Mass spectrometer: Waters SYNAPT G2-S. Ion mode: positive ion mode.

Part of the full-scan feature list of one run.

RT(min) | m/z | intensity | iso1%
23.68 | 493.282 | 2.1e2 | -
23.71 | 448.253 | 2.2e2 | -
23.72 | 387.194 | 2.2e2 | -
23.72 | 194.118 | 2.3e2 | -
23.72 | 171.112 | 2.0e2 | -
23.73 | 158.996 | 3.3e2 | -
23.74 | 205.663 | 1.9e2 | -
23.74 | 491.272 | 4.4e2 | -
23.75 | 274.179 | 3.1e2 | -
23.75 | 140.002 | 2.9e2 | -
23.75 | 331.214 | 3.3e2 | -
23.76 | 477.263 | 2.2e2 | -
23.78 | 229.051 | 3.4e2 | -
23.78 | 158.012 | 2.1e2 | -
23.79 | 111.092 | 2.2e2 | -
23.80 | 229.049 | 3.9e2 | -
23.80 | 634.320 | 2.6e2 | -
23.82 | 170.129 | 2.3e2 | -
23.83 | 274.178 | 2.1e2 | -
23.83 | 448.256 | 2.9e2 | -
23.83 | 279.092 | 2.6e2 | -
23.85 | 158.996 | 4.0e2 | -
23.85 | 171.112 | 2.4e2 | -
23.85 | 244.645 | 2.0e2 | -
23.85 | 492.280 | 2.6e2 | -
23.85 | 111.093 | 2.5e2 | -
23.85 | 256.966 | 2.2e2 | -
23.87 | 171.113 | 3.0e2 | -
23.87 | 331.213 | 2.8e2 | -
23.88 | 158.997 | 3.8e2 | -
23.88 | 189.059 | 2.5e2 | -
23.88 | 205.162 | 4.2e2 | -
23.88 | 171.149 | 4.0e2 | -
23.89 | 388.175 | 2.1e2 | -
23.90 | 492.280 | 2.3e2 | -
23.90 | 634.310 | 1.9e2 | -
23.91 | 205.664 | 3.0e2 | -
23.91 | 513.309 | 2.3e2 | -
23.91 | 170.129 | 2.9e2 | -
23.91 | 279.093 | 2.1e2 | -
23.92 | 448.253 | 3.1e2 | 42
23.92 | 149.024 | 2.0e2 | -
23.92 | 194.117 | 2.8e2 | -
23.93 | 491.284 | 4.3e2 | -
23.93 | 421.236 | 1.9e2 | -
23.93 | 331.214 | 3.9e2 | -
23.94 | 124.025 | 1.9e2 | -
23.94 | 274.175 | 2.4e2 | -
23.94 | 147.011 | 4.2e2 | -
23.96 | 291.133 | 3.9e2 | -
23.96 | 111.092 | 3.4e2 | -
23.97 | 158.012 | 2.6e2 | -
23.97 | 150.111 | 1.9e2 | -
23.99 | 244.643 | 2.2e2 | -
24.00 | 308.708 | 2.4e2 | -
24.00 | 189.059 | 1.9e2 | -
24.01 | 477.264 | 2.1e2 | -
24.01 | 205.162 | 4.3e2 | -
24.01 | 331.213 | 3.5e2 | -
24.01 | 158.999 | 3.3e2 | -
24.01 | 448.248 | 2.1e2 | -
24.04 | 448.256 | 2.7e2 | -
24.06 | 111.092 | 2.5e2 | -
24.06 | 492.281 | 3.2e2 | -
24.06 | 189.055 | 2.2e2 | -
24.07 | 129.104 | 2.5e2 | -
24.07 | 421.236 | 2.4e2 | -
24.08 | 136.061 | 2.0e2 | -
24.08 | 189.058 | 2.2e2 | -
24.10 | 194.119 | 2.1e2 | -
24.10 | 308.708 | 1.9e2 | -
24.10 | 158.997 | 4.1e2 | -
24.10 | 447.269 | 2.1e2 | -
24.10 | 140.003 | 3.1e2 | -
24.10 | 104.071 | 2.2e2 | -
24.11 | 331.214 | 3.5e2 | -
24.12 | 274.182 | 4.2e2 | -
24.12 | 158.012 | 3.7e2 | -
24.13 | 274.176 | 2.8e2 | -
24.13 | 279.094 | 2.2e2 | -
24.14 | 171.149 | 3.9e2 | -
24.15 | 345.280 | 3.7e2 | -
24.15 | 558.317 | 2.1e2 | -
24.16 | 194.117 | 2.6e2 | -
24.17 | 492.283 | 3.1e2 | -
24.17 | 140.004 | 2.4e2 | -
24.17 | 463.246 | 1.9e2 | -
24.18 | 345.284 | 3.7e2 | -
24.18 | 170.130 | 3.3e2 | -
24.19 | 331.213 | 2.5e2 | -
24.20 | 331.715 | 2.0e2 | -
24.21 | 175.626 | 4.2e2 | -
24.21 | 345.283 | 3.5e2 | 32
24.21 | 421.233 | 2.4e2 | -
24.22 | 147.011 | 4.4e2 | -
24.22 | 492.278 | 2.1e2 | -
24.22 | 158.997 | 4.2e2 | -
24.22 | 331.210 | 2.9e2 | -
24.23 | 150.113 | 2.8e2 | -
24.23 | 205.165 | 2.4e2 | -
